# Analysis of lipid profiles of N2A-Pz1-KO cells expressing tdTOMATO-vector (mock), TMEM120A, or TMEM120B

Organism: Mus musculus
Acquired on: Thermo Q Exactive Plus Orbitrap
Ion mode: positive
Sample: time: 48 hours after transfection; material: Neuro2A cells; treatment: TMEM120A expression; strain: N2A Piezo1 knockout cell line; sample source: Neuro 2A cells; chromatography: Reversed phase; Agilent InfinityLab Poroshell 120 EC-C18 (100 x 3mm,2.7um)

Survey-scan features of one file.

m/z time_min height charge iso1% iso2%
990.9406 17.61 4.3e5 1 78 -
913.8092 17.62 1.3e5 - - -
939.8246 17.62 1.1e5 - - -
430.2582 17.63 2.3e5 - - -
969.8867 17.63 1.7e5 - - -
855.7762 17.63 1.1e5 - - -
507.4233 17.63 9.9e4 - - -
694.6483 17.64 3.9e5 1 50 -
877.8396 17.64 3.7e5 - - -
1002.9404 17.65 2.0e5 1 76 -
1017.9597 17.65 1.8e5 - - -
937.8176 17.66 4.2e5 1 63 -
919.8068 17.66 8.7e4 1 75 -
960.8881 17.66 3.1e5 1 55 -
876.8362 17.67 5.7e5 - - -
968.8834 17.68 2.6e5 - - -
963.8328 17.68 1.3e5 1 66 22
914.8518 17.70 5.3e5 1 65 -
902.8516 17.70 1.3e5 - - -
383.3663 17.72 3.4e5 1 27 -
656.6328 17.73 1.1e5 1 50 -
894.8467 17.74 1.9e5 - - -
661.5884 17.74 1.3e5 1 44 -
964.8670 17.74 9.8e4 - - -
994.8993 17.75 9.8e4 1 71 -
842.8331 17.75 9.8e4 - - -
683.6522 17.76 1.3e5 - - -
868.8566 17.77 1.7e5 - - -
551.5026 17.77 1.5e5 - - -
895.8504 17.79 1.4e5 - - -
867.8486 17.79 6.5e5 - - -
920.8627 17.79 2.7e5 1 72 -
579.5338 17.79 1.5e5 - - -
841.8307 17.80 5.1e5 - - -
593.5862 17.80 2.4e5 1 39 -
509.4921 17.80 1.9e5 - - -
682.6493 17.81 2.1e5 - - -
984.8930 17.81 1.4e5 1 71 -
591.5701 17.83 8.1e5 - - -
847.8098 17.83 6.9e5 1 64 22
538.5267 17.83 3.4e5 1 22 -
605.5493 17.83 1.3e5 - - -
577.5181 17.85 8.5e4 1 49 -
592.5735 17.85 3.6e5 - - -
936.9210 17.85 2.8e5 1 24 -
563.5389 17.86 4.6e5 1 41 -
950.9364 17.86 2.3e5 - - -
946.8778 17.86 2.1e5 1 67 -
871.7979 17.87 3.9e5 - - -
941.8707 17.87 2.0e5 - - -
874.8281 17.87 1.2e5 - - -
486.3550 17.87 9.8e4 - - -
954.7694 17.87 9.2e4 - - -
974.9455 17.88 3.3e5 1 71 30
597.9358 17.88 2.8e5 - - -
918.8819 17.89 4.8e5 1 66 -
940.8674 17.90 2.8e5 - - -
962.9371 17.90 1.0e5 - - -
972.8935 17.90 1.0e5 1 45 -
873.8247 17.91 2.0e5 - - -
960.9298 17.92 4.0e5 1 67 -
966.8828 17.96 9.3e4 - - -
922.8266 17.97 1.2e5 - - -
992.9565 17.98 1.2e5 1 73 -
852.8366 17.99 4.8e5 - - -
914.8213 17.99 1.8e5 - - -
978.9405 18.01 1.4e5 1 69 -
913.8179 18.02 2.9e5 - - -
853.8400 18.02 2.7e5 1 30 9
921.8231 18.02 1.8e5 - - -
911.8722 18.03 1.3e5 1 19 -
670.6488 18.04 6.3e5 1 52 12
878.8522 18.04 7.1e5 - - -
675.6039 18.05 7.9e5 1 48 -
701.6194 18.05 2.5e5 - - -
1004.9563 18.05 1.7e5 1 76 29
963.9093 18.06 1.9e5 1 32 -
879.8557 18.07 4.6e5 - - -
1018.9721 18.07 1.4e5 1 79 -
939.8334 18.08 4.9e5 1 61 21
702.6228 18.08 1.4e5 1 29 -
883.8076 18.08 1.2e5 1 66 33
698.6809 18.09 1.2e5 - - -
1030.9719 18.10 1.1e5 1 69 -
904.8678 18.11 3.8e5 1 67 -
965.8490 18.13 3.3e5 1 64 -
996.9148 18.13 1.3e5 - - -
986.9095 18.16 7.1e5 1 70 -
942.8834 18.16 2.2e5 1 74 -
991.8650 18.16 1.1e5 - - -
886.8363 18.19 1.2e5 1 76 -
912.8520 18.21 1.4e5 1 79 -
922.8783 18.23 1.5e5 - - -
896.8884 18.25 1.3e5 1 22 -
923.8814 18.25 1.1e5 - - -
579.5339 18.25 8.9e4 - - -
936.9301 18.26 6.3e5 1 63 23
950.9459 18.26 4.9e5 1 72 24
949.8972 18.26 1.5e5 - - -
537.5235 18.27 4.4e5 1 36 7
